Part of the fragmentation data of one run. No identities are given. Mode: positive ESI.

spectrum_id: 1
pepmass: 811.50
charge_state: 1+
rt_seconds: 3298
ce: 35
MZ: [315.32,519.40,520.41,533.41,534.51]
relInt: [43,916,40,999,43]

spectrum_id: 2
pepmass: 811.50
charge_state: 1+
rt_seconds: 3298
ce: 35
MZ: [315.33,519.43,520.43,533.42,534.37]
relInt: [45,888,233,999,239]

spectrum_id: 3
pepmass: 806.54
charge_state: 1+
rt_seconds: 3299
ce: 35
MZ: [497.53,519.38,520.44,521.33,522.31,525.65,526.54,527.41,551.47,623.55,641.60,642.52,665.56,747.65]
relInt: [173,270,839,999,407,516,312,619,273,210,329,172,320,192]

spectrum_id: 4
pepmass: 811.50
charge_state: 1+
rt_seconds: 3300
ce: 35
MZ: [315.33,519.38,520.35,533.40,534.48,649.63]
relInt: [39,852,26,999,41,23]

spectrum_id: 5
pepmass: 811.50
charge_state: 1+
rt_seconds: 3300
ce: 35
MZ: [315.28,519.39,520.36,533.39,534.40]
relInt: [36,733,214,999,267]

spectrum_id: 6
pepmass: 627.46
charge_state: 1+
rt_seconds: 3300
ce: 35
MZ: [315.29,371.28,463.43,477.42,521.38,534.73,535.51,568.72,569.47,609.39]
relInt: [843,999,36,29,83,29,138,82,420,84]

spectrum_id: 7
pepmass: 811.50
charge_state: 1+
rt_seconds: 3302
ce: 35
MZ: [315.37,519.39,520.52,533.38,534.40]
relInt: [27,697,29,999,48]

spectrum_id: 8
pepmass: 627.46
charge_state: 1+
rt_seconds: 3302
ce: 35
MZ: [315.29,371.29,463.42,477.51,520.77,521.60,534.61,535.40,568.90,569.58,609.56]
relInt: [768,999,25,27,24,82,29,136,203,331,63]

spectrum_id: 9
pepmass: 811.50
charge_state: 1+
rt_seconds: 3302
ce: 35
MZ: [315.37,519.41,520.40,533.40,534.35,649.48]
relInt: [40,715,210,999,309,20]

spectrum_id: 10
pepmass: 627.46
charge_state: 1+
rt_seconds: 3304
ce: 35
MZ: [315.37,371.27,429.40,463.45,477.46,485.39,520.82,521.47,535.33,569.41,609.44]
relInt: [806,999,24,43,45,23,28,81,158,565,64]

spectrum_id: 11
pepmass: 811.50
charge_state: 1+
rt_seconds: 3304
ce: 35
MZ: [315.29,519.37,520.30,533.45,534.41]
relInt: [33,679,32,999,30]

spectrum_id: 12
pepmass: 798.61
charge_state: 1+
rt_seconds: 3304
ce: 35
MZ: [519.36,520.36,521.44]
relInt: [720,999,137]

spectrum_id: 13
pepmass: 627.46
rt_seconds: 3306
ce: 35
MZ: [315.36,371.28,463.44,477.32,521.03,521.64,534.33,535.41,568.63,569.56,609.50]
relInt: [849,999,34,26,51,77,30,176,129,517,56]

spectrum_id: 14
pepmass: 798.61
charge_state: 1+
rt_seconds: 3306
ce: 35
MZ: [519.33,520.42,521.56,780.71]
relInt: [687,999,98,33]

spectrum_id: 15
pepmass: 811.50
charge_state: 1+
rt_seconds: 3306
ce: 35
MZ: [315.37,519.38,520.43,533.35,534.36,649.69]
relInt: [38,750,30,999,46,22]

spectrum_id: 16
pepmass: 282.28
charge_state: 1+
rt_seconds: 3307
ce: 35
MZ: [95.06,109.19,135.06,136.07,149.18,150.18,164.13,178.31,192.26,227.33,247.25,248.28,265.34,266.29]
relInt: [38,37,49,44,37,65,58,44,41,34,36,906,85,999]

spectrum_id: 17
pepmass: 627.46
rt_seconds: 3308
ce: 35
MZ: [313.50,315.36,371.28,463.42,477.44,521.55,534.55,535.45,568.75,569.59,608.87,609.63]
relInt: [22,873,999,36,44,101,25,160,132,448,31,41]

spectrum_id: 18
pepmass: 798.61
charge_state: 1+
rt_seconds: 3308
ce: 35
MZ: [519.38,520.45,521.49,619.39,739.66]
relInt: [819,999,105,32,27]

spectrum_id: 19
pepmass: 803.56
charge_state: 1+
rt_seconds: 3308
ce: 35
MZ: [519.40,520.53,525.46,639.68]
relInt: [999,23,334,81]

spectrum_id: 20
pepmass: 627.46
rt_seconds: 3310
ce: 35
MZ: [315.26,371.28,429.48,463.41,485.47,520.49,521.50,534.89,535.49,568.72,569.46,608.87,609.57]
relInt: [841,999,22,27,21,27,109,47,135,97,447,24,64]

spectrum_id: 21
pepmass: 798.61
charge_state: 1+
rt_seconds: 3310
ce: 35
MZ: [519.33,520.41,521.47,619.23,781.01]
relInt: [776,999,116,21,28]

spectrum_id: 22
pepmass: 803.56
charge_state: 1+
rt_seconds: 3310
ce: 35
MZ: [519.37,525.46,639.60]
relInt: [999,338,74]

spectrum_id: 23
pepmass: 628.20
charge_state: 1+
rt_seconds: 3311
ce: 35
MZ: [315.23,316.29,371.35,372.42,477.46,521.46,522.41,535.43,536.49,568.79,569.50,570.44,609.45,610.41]
relInt: [780,143,999,157,30,126,32,154,33,35,440,196,56,31]

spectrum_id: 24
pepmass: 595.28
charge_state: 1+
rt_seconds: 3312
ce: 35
MZ: [475.22,533.38,534.58,535.42,536.39,563.39,565.25,566.32,577.36]
relInt: [23,59,116,999,249,25,21,23,38]

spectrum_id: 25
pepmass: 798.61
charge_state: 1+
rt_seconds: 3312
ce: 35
MZ: [519.40,520.41,521.60,779.61,780.78]
relInt: [768,999,109,21,35]

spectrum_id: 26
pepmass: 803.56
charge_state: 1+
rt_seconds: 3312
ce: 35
MZ: [519.37,520.36,525.40,639.50]
relInt: [999,24,332,70]

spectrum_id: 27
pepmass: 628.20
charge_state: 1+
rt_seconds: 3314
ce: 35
MZ: [315.24,316.32,355.25,371.28,372.32,463.45,521.48,522.55,535.40,536.43,569.46,570.43,609.60,610.60]
relInt: [881,135,31,999,165,34,143,43,169,66,562,211,85,43]

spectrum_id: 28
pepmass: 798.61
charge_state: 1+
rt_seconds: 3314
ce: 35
MZ: [519.39,520.44,521.49,619.16,739.81,779.81]
relInt: [999,904,123,31,27,26]

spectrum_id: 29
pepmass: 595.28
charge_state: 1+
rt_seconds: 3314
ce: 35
MZ: [533.45,534.54,535.34,536.38,563.39,565.47,566.38,577.35]
relInt: [49,130,999,255,24,29,25,36]

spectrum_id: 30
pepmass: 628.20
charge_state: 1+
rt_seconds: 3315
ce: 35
MZ: [315.24,316.25,317.23,371.31,372.33,373.27,522.40,535.51,536.39,570.48,571.46,593.63,610.49,611.45]
relInt: [783,795,114,795,999,147,152,120,282,707,249,140,243,266]

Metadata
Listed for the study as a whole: Medicago truncatula, blank sample
Acquired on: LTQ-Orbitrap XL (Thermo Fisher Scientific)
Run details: cultivar: Jemalong A17; organism: Medicago truncatula; treatment: 18O-labeled
Data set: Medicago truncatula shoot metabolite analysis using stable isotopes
